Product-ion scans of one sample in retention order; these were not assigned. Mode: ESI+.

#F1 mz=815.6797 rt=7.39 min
184.073, 47.7 / 185.075, 14.5 / 186.077, 12.0 / 187.080, 2.5 / 815.682, 100.0

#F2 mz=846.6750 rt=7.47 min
184.072, 60.8 / 787.557, 6.3 / 788.618, 100.0

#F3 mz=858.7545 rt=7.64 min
86.096, 4.4 / 184.072, 5.4 / 185.075, 0.8 / 198.087, 2.1 / 653.553, 0.9 / 665.616, 1.3 / 675.533, 9.3 / 787.648, 1.0 / 787.670, 2.9 / 798.524, 1.8 / 799.531, 16.4 / 800.619, 1.4 / 800.671, 3.1 / 821.665, 0.8 / 828.638, 0.7 / 829.116, 0.8 / 848.685, 2.2 / 855.962, 0.9 / 858.744, 100.0

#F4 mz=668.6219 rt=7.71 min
283.263, 10.8 / 311.295, 13.7 / 318.303, 0.6 / 650.645, 5.6 / 668.621, 100.0

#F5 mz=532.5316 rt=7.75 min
89.061, 19.0 / 133.085, 7.2 / 151.094, 81.4 / 319.292, 8.1 / 333.296, 12.5 / 347.314, 6.4 / 532.532, 100.0

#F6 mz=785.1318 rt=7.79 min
184.072, 100.0

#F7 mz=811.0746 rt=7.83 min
184.072, 100.0 / 626.589, 7.7 / 627.590, 31.7 / 628.594, 28.5 / 750.579, 5.5 / 751.586, 48.2 / 752.533, 4.9 / 752.588, 74.1 / 787.671, 12.4 / 793.676, 9.7

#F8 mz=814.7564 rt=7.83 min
124.999, 4.8 / 184.073, 100.0 / 185.075, 32.8 / 796.681, 9.9 / 812.063, 5.5

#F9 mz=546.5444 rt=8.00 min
89.060, 7.1 / 133.085, 6.6 / 151.095, 48.3 / 224.236, 3.5 / 280.298, 8.9 / 529.374, 8.2 / 546.546, 100.0

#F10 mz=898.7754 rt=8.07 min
86.097, 5.2 / 693.620, 6.8 / 715.602, 23.7 / 827.699, 4.3 / 839.595, 92.5 / 898.776, 100.0

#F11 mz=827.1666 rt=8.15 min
184.073, 100.0 / 640.605, 18.0 / 764.599, 16.8 / 823.668, 6.3 / 827.161, 42.0

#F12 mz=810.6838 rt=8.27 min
146.980, 4.9 / 184.072, 86.8 / 264.268, 7.9 / 605.552, 8.8 / 626.587, 6.9 / 627.534, 25.2 / 627.589, 48.3 / 630.619, 20.1 / 648.630, 5.5 / 669.619, 8.4 / 750.577, 10.1 / 751.527, 35.8 / 751.581, 100.0 / 808.009, 7.5

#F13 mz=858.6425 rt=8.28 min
184.073, 5.7 / 376.393, 1.1 / 385.274, 18.5 / 474.373, 12.2 / 605.555, 1.5 / 627.596, 2.6 / 675.533, 8.0 / 717.619, 2.9 / 751.575, 2.9 / 798.538, 1.7 / 798.563, 3.1 / 799.522, 10.2 / 799.637, 1.0 / 810.652, 0.9 / 823.670, 1.0 / 824.670, 1.7 / 837.693, 0.8 / 840.644, 1.2 / 855.879, 0.8 / 858.632, 100.0

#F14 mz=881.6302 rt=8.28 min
184.071, 2.8 / 640.607, 6.3 / 698.633, 2.5 / 740.610, 2.4 / 762.632, 2.9 / 764.596, 16.9 / 821.593, 3.5 / 821.710, 17.2 / 822.555, 2.2 / 822.622, 5.8 / 823.670, 54.2 / 837.691, 3.6 / 838.579, 2.7 / 838.690, 3.5 / 851.668, 2.6 / 852.169, 3.1 / 881.627, 100.0

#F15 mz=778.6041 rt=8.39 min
146.979, 1.0 / 184.073, 7.0 / 185.075, 1.8 / 237.040, 1.0 / 473.330, 1.8 / 654.616, 24.3 / 701.567, 3.9 / 743.629, 5.8 / 761.634, 1.8 / 778.611, 100.0

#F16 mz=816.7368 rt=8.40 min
124.999, 4.6 / 184.073, 100.0 / 185.076, 31.5 / 798.696, 9.9 / 814.075, 5.4

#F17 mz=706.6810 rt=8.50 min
59.062, 14.2 / 184.074, 10.4 / 264.274, 1.6 / 335.216, 9.3 / 336.222, 6.0 / 337.223, 1.7 / 341.327, 1.2 / 395.267, 1.6 / 409.333, 8.9 / 463.383, 4.1 / 489.395, 5.7 / 525.901, 3.7 / 526.903, 2.2 / 573.486, 2.3 / 605.625, 1.6 / 647.549, 11.0 / 689.577, 2.5 / 689.616, 1.7 / 703.567, 15.0 / 706.685, 100.0

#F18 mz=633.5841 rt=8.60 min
252.254, 2.7 / 262.252, 5.2 / 263.255, 8.8 / 264.260, 9.6 / 265.266, 5.5 / 266.283, 20.3 / 267.288, 19.4 / 268.298, 4.1 / 269.303, 2.4 / 284.295, 3.9 / 285.297, 2.8 / 615.628, 54.6 / 631.563, 2.8 / 633.582, 100.0

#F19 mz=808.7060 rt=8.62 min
146.980, 8.2 / 184.072, 31.5 / 264.266, 12.6 / 603.535, 16.2 / 625.517, 59.5 / 625.571, 8.7 / 628.637, 6.8 / 646.647, 4.3 / 749.510, 82.2 / 749.567, 13.0 / 808.702, 100.0

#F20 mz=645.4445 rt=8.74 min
250.253, 0.8 / 262.254, 1.4 / 263.257, 1.4 / 264.266, 0.9 / 278.284, 0.6 / 280.262, 0.5 / 345.159, 1.4 / 369.356, 0.6 / 383.214, 1.3 / 401.226, 1.1 / 439.280, 1.3 / 589.382, 2.3 / 613.591, 0.5 / 615.629, 0.6 / 627.622, 1.0 / 627.638, 1.1 / 642.638, 0.6 / 643.366, 0.6 / 645.447, 100.0

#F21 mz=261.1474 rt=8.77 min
98.974, 100.0 / 99.978, 28.2 / 116.983, 6.7 / 135.121, 4.8 / 140.001, 31.3 / 140.953, 4.9 / 140.976, 4.9 / 141.006, 12.6 / 158.018, 9.1 / 158.995, 5.6 / 159.032, 23.4 / 159.993, 7.4 / 160.034, 42.4 / 177.043, 9.6 / 200.058, 4.4 / 201.013, 8.8 / 201.064, 15.6 / 220.087, 6.1 / 242.968, 19.3

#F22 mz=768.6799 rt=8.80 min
88.112, 7.0 / 184.072, 35.6 / 282.276, 14.0 / 308.293, 2.5 / 341.300, 2.0 / 389.304, 13.7 / 467.373, 29.2 / 495.402, 20.7 / 509.451, 2.1 / 563.548, 4.9 / 579.535, 23.6 / 585.484, 5.5 / 585.524, 4.4 / 593.547, 2.2 / 627.535, 14.2 / 686.422, 2.4 / 686.640, 5.0 / 703.567, 6.7 / 709.476, 3.0 / 709.514, 24.8 / 766.111, 2.5 / 768.676, 100.0

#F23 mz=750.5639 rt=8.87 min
88.112, 5.2 / 264.269, 3.5 / 265.271, 3.0 / 310.310, 4.4 / 432.352, 2.2 / 433.355, 2.1 / 434.359, 1.8 / 452.364, 1.6 / 632.638, 3.7 / 633.637, 26.3 / 650.640, 1.5 / 651.651, 10.2 / 748.185, 1.1 / 750.560, 100.0

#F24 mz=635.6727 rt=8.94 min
252.266, 11.8 / 253.273, 4.7 / 254.274, 4.2 / 264.269, 80.9 / 265.273, 49.1 / 266.277, 55.0 / 267.286, 17.1 / 268.299, 31.1 / 269.303, 17.3 / 282.281, 13.4 / 283.284, 6.5 / 284.286, 11.6 / 286.312, 9.8 / 367.378, 5.3 / 368.388, 6.1 / 369.395, 7.5 / 617.641, 100.0

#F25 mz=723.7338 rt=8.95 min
74.098, 20.5 / 88.113, 5.7 / 264.270, 10.4 / 283.281, 4.5 / 355.184, 16.5 / 369.350, 7.3 / 398.278, 12.6 / 399.272, 12.9 / 478.329, 4.7 / 495.282, 10.4 / 540.477, 9.2 / 551.325, 4.6 / 607.396, 20.4 / 614.637, 19.2 / 632.639, 49.3 / 650.651, 21.6 / 663.451, 69.5 / 664.466, 21.3 / 688.604, 7.1 / 706.506, 24.2 / 714.924, 5.8 / 723.738, 100.0

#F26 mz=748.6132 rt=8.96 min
184.073, 6.8 / 264.262, 0.7 / 308.295, 0.7 / 369.347, 0.5 / 385.281, 2.2 / 432.351, 9.7 / 450.359, 4.9 / 479.302, 0.7 / 492.373, 1.0 / 629.534, 0.5 / 647.543, 1.3 / 688.761, 0.5 / 689.379, 0.7 / 689.600, 1.1 / 730.546, 0.5 / 730.576, 0.7 / 731.583, 0.9 / 731.607, 0.7 / 731.650, 1.7 / 731.700, 0.9 / 739.585, 1.3 / 748.615, 100.0

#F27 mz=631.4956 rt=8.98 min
275.201, 1.2 / 293.211, 16.4 / 631.495, 100.0

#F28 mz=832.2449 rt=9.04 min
184.073, 25.0 / 185.077, 4.9 / 186.077, 1.5 / 221.085, 4.1 / 281.052, 7.3 / 299.060, 1.7 / 341.019, 3.5 / 355.071, 26.3 / 415.039, 2.5 / 429.091, 4.2 / 503.108, 5.0 / 577.129, 1.8 / 627.536, 2.0 / 649.518, 21.1 / 686.643, 7.1 / 772.510, 1.3 / 772.614, 10.0 / 773.515, 25.7 / 829.905, 1.6 / 829.978, 1.3 / 830.001, 1.7 / 832.245, 100.0

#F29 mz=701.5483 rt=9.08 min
106.997, 0.6 / 184.072, 2.5 / 333.204, 4.9 / 400.316, 0.5 / 403.259, 0.5 / 430.304, 0.7 / 431.305, 1.2 / 581.538, 0.6 / 603.517, 0.9 / 608.572, 2.2 / 701.551, 100.0

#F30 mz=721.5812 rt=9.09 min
184.073, 1.0 / 347.287, 0.9 / 397.274, 12.8 / 451.221, 1.5 / 580.537, 1.9 / 719.255, 2.2 / 721.578, 100.0

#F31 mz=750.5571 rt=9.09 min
88.077, 0.6 / 88.113, 13.0 / 359.258, 0.6 / 361.269, 0.6 / 361.276, 1.3 / 364.262, 1.3 / 369.349, 1.3 / 709.383, 12.3 / 732.605, 1.8 / 733.532, 2.3 / 750.561, 100.0

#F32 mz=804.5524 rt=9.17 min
146.979, 3.3 / 184.072, 24.4 / 264.270, 2.1 / 413.267, 5.3 / 414.269, 7.8 / 573.491, 1.2 / 575.513, 3.4 / 621.488, 15.4 / 744.626, 2.4 / 745.477, 13.3 / 751.454, 1.4 / 787.742, 1.4 / 791.614, 1.1 / 791.656, 1.4 / 804.555, 100.0

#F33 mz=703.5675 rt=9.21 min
184.072, 12.4 / 247.127, 0.7 / 316.197, 0.7 / 319.224, 0.5 / 333.201, 0.8 / 334.208, 0.7 / 335.217, 1.5 / 343.257, 1.0 / 344.259, 0.6 / 360.352, 7.8 / 563.444, 0.6 / 615.476, 2.9 / 632.476, 0.5 / 640.628, 12.9 / 685.550, 3.3 / 703.563, 100.0

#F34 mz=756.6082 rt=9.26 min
184.072, 2.0 / 337.241, 19.1 / 355.252, 6.8 / 397.292, 1.8 / 696.588, 36.3 / 756.610, 100.0

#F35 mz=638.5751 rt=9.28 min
268.299, 37.5 / 269.304, 41.8 / 270.310, 14.8 / 283.265, 8.7 / 286.315, 9.0 / 287.319, 5.9 / 297.338, 7.1 / 311.296, 11.2 / 335.176, 5.4 / 368.393, 22.6 / 369.391, 16.5 / 370.391, 6.3 / 453.120, 5.0 / 565.248, 11.2 / 603.622, 11.6 / 618.646, 6.6 / 619.651, 5.9 / 620.625, 6.6 / 620.666, 100.0 / 621.315, 31.4 / 621.340, 6.6 / 621.593, 25.8

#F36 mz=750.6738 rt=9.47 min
88.111, 14.4 / 390.273, 1.6 / 451.377, 4.5 / 453.397, 4.7 / 463.381, 1.8 / 477.397, 7.0 / 479.408, 6.4 / 491.408, 2.2 / 493.427, 6.1 / 505.424, 3.8 / 509.461, 1.3 / 521.455, 3.2 / 533.452, 3.7 / 535.473, 1.2 / 549.490, 25.5 / 561.486, 2.4 / 563.506, 5.1 / 575.513, 1.7 / 577.519, 1.9 / 591.526, 1.1 / 732.725, 1.5 / 750.667, 100.0

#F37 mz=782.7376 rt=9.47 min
88.112, 4.0 / 184.072, 100.0 / 502.498, 5.9 / 551.507, 7.4 / 577.521, 6.8 / 599.497, 11.5 / 723.497, 21.8 / 723.548, 4.1 / 780.055, 5.7 / 782.742, 19.5

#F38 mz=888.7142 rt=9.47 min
184.070, 2.6 / 277.216, 3.6 / 285.240, 3.3 / 543.445, 5.1 / 567.444, 1.8 / 569.453, 5.9 / 573.502, 1.9 / 575.505, 19.2 / 577.520, 17.2 / 589.484, 19.9 / 591.502, 11.6 / 597.490, 4.7 / 601.523, 5.1 / 603.533, 3.4 / 615.502, 30.9 / 621.489, 2.3 / 623.506, 2.2 / 647.495, 3.4 / 853.731, 6.1 / 871.683, 2.6 / 871.743, 25.1 / 888.715, 100.0

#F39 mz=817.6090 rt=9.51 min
184.071, 12.8 / 185.075, 3.4 / 493.428, 1.2 / 494.426, 1.5 / 495.433, 3.0 / 496.437, 1.6 / 517.419, 2.0 / 519.442, 2.0 / 520.443, 1.0 / 521.452, 1.9 / 522.456, 1.9 / 544.439, 1.7 / 545.450, 1.5 / 546.449, 1.5 / 548.464, 1.3 / 571.476, 1.3 / 599.500, 2.5 / 600.500, 2.0 / 758.503, 2.3 / 783.571, 1.6 / 800.688, 4.3 / 817.617, 100.0

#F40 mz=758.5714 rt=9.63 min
184.073, 29.6 / 758.572, 100.0

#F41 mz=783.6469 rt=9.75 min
184.072, 11.2 / 185.076, 1.7 / 467.412, 1.8 / 495.442, 1.9 / 503.409, 0.5 / 523.475, 2.3 / 551.500, 1.0 / 578.516, 0.8 / 600.503, 1.5 / 724.490, 2.5 / 783.648, 100.0

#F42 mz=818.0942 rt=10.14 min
184.073, 100.0 / 185.075, 19.5 / 186.079, 13.2 / 519.438, 38.0 / 520.551, 10.6 / 521.455, 89.4 / 523.478, 31.9 / 545.454, 71.6 / 547.461, 29.5 / 547.482, 17.7 / 549.490, 21.8 / 551.503, 31.9 / 573.487, 41.8 / 575.511, 29.8 / 577.520, 22.4 / 579.528, 14.9 / 601.513, 17.1 / 758.554, 22.4 / 784.605, 34.8 / 800.578, 47.7 / 801.696, 16.5 / 818.092, 26.6

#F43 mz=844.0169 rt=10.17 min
184.075, 40.8 / 237.241, 12.7 / 264.261, 13.4 / 523.470, 25.3 / 523.480, 47.3 / 537.485, 14.4 / 543.446, 14.5 / 545.456, 82.1 / 547.470, 73.6 / 549.488, 43.3 / 571.472, 39.5 / 573.488, 100.0 / 575.501, 19.8 / 575.534, 14.9 / 577.521, 59.2 / 599.509, 98.3 / 601.527, 58.3 / 603.542, 15.2 / 605.545, 48.3 / 783.695, 23.1 / 826.796, 47.5 / 827.707, 53.5

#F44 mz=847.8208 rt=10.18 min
547.474, 30.5 / 548.478, 53.8 / 549.490, 57.9 / 550.492, 96.3 / 551.504, 12.1 / 552.509, 21.9 / 573.490, 52.8 / 574.493, 100.0 / 575.504, 38.1 / 576.509, 73.0 / 577.520, 4.6 / 578.523, 9.5 / 601.521, 21.1 / 602.525, 53.3 / 604.538, 5.5 / 812.723, 7.0 / 830.735, 27.8

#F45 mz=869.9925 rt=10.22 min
265.272, 42.0 / 266.275, 28.4 / 287.238, 21.3 / 288.243, 30.1 / 523.475, 24.4 / 545.500, 20.5 / 549.489, 65.6 / 551.507, 44.2 / 571.472, 25.5 / 573.488, 74.5 / 575.503, 100.0 / 577.529, 25.6 / 587.600, 36.1 / 588.603, 45.7 / 589.603, 48.8 / 597.493, 98.0 / 599.508, 61.4 / 603.528, 24.7 / 603.550, 29.3 / 615.620, 23.4 / 851.738, 51.3 / 853.734, 82.8

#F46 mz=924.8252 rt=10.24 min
575.505, 12.1 / 576.509, 28.1 / 577.517, 51.1 / 578.525, 80.1 / 579.529, 69.9 / 599.506, 34.8 / 601.522, 55.3 / 602.525, 12.7 / 603.530, 18.6 / 604.541, 7.4 / 605.544, 8.7 / 623.504, 8.7 / 624.509, 20.5 / 625.520, 78.2 / 626.524, 7.6 / 627.538, 100.0 / 629.552, 12.3 / 650.526, 21.6 / 651.530, 33.5 / 889.768, 8.4 / 907.778, 98.1 / 921.826, 6.5

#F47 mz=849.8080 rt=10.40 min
549.488, 20.5 / 550.492, 35.6 / 551.504, 30.0 / 552.508, 50.2 / 575.505, 50.0 / 576.508, 100.0 / 577.520, 13.5 / 578.524, 25.7 / 604.539, 10.1

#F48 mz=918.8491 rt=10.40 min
264.269, 6.0 / 612.886, 6.5 / 613.893, 78.5 / 614.625, 7.0 / 614.898, 100.0 / 615.901, 7.1

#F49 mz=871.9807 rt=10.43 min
264.268, 8.0 / 327.291, 8.9 / 339.292, 9.8 / 527.479, 19.2 / 545.493, 13.9 / 551.510, 8.9 / 573.489, 50.5 / 574.490, 17.5 / 575.504, 100.0 / 577.521, 27.6 / 587.590, 9.7 / 589.521, 47.1 / 591.535, 21.7 / 598.495, 7.6 / 599.501, 64.6 / 601.522, 94.6 / 603.537, 16.0 / 853.765, 39.4 / 853.869, 10.4 / 854.743, 8.5 / 855.746, 38.2 / 857.759, 54.2

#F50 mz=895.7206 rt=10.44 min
262.252, 17.1 / 263.256, 7.3 / 264.268, 87.3 / 265.271, 40.1 / 287.236, 6.2 / 392.389, 7.0 / 575.510, 5.2 / 577.521, 5.9 / 591.534, 9.4 / 597.487, 6.2 / 599.504, 7.0 / 601.520, 7.0 / 612.607, 9.0 / 613.516, 4.9 / 613.613, 22.1 / 614.624, 45.0 / 615.627, 100.0 / 623.506, 8.7 / 625.520, 5.6 / 879.747, 78.4 / 892.823, 4.9 / 892.988, 7.1

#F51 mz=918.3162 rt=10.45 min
612.887, 11.0 / 613.893, 100.0 / 614.897, 11.9

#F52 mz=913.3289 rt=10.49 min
287.236, 9.5 / 565.521, 8.4 / 566.524, 11.3 / 591.535, 47.1 / 592.539, 70.2 / 599.502, 9.1 / 608.859, 20.9 / 609.868, 20.7 / 610.875, 16.7 / 611.880, 15.1 / 612.886, 7.8 / 613.519, 9.6 / 614.522, 21.3 / 623.500, 11.2 / 625.519, 15.2 / 626.523, 21.5 / 628.539, 10.2 / 855.745, 29.4 / 895.870, 36.0 / 896.782, 26.5 / 905.758, 100.0 / 913.326, 83.2

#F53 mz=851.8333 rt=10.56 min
549.488, 4.9 / 550.492, 8.7 / 551.504, 47.6 / 552.507, 68.7 / 577.520, 66.8 / 578.522, 100.0 / 580.539, 4.0 / 606.555, 4.8

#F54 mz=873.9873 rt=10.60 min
264.268, 10.9 / 265.272, 13.1 / 266.271, 8.7 / 573.486, 8.6 / 574.493, 13.3 / 575.503, 100.0 / 576.507, 29.1 / 576.610, 5.5 / 577.520, 69.6 / 578.526, 6.2 / 599.502, 9.5 / 600.511, 26.7 / 601.520, 70.1 / 602.521, 7.8 / 603.529, 12.5 / 615.630, 10.1 / 616.630, 8.5 / 617.629, 7.5 / 838.723, 4.7 / 856.750, 15.3 / 856.842, 5.8 / 857.765, 13.1

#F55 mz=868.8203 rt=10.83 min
579.536, 21.7 / 580.540, 74.2 / 581.543, 82.5 / 868.827, 100.0

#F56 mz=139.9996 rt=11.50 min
54.987, 12.2 / 56.965, 12.6 / 71.952, 16.0 / 97.074, 7.7 / 98.072, 9.5 / 98.975, 100.0 / 116.983, 5.2 / 122.042, 6.1 / 123.052, 6.1 / 123.092, 8.7

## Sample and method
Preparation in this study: Serum lipid extraction.
This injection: run type: pooled QC; method: LC-QTOF positive mode
Data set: Metabolomics Workbench ST000688 - GNPS - Biomarkers for different types of Multiple Scelerosis (MS) (BMS vs SPMS lipidomics)
